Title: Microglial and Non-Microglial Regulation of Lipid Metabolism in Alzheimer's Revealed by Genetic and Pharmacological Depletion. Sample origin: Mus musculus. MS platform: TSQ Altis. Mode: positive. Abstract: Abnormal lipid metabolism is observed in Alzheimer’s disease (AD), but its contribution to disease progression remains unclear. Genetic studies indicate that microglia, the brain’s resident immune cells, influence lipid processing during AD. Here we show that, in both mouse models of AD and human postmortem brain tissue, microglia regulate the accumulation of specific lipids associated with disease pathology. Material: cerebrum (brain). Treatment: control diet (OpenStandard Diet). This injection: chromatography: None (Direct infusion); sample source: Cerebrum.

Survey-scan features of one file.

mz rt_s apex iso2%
561.4 4 7.2e5 -
712.8 4 3.1e5 -
593.8 5 3.4e5 -
654.8 6 5.1e5 -
583.6 7 1.4e6 -
553.9 7 3.5e5 -
532.5 7 2.6e5 -
493.4 8 4.7e5 -
530.4 9 3.8e5 -
828.1 9 3.5e5 -
534.6 10 8.3e5 -
630.6 10 6.7e5 -
690.1 10 3.5e5 -
673.4 10 4.7e5 -
754.2 10 4.2e5 -
529.7 11 3.1e5 -
641.6 12 4.4e5 -
559.2 12 4.4e5 -
750.7 12 2.8e5 -
756.7 12 2.1e5 -
599.6 13 8.8e5 -
716.8 13 2.9e5 -
591.5 13 1.1e6 -
606.0 13 5.4e5 -
507.5 13 4.9e5 -
798.1 13 2.1e5 -
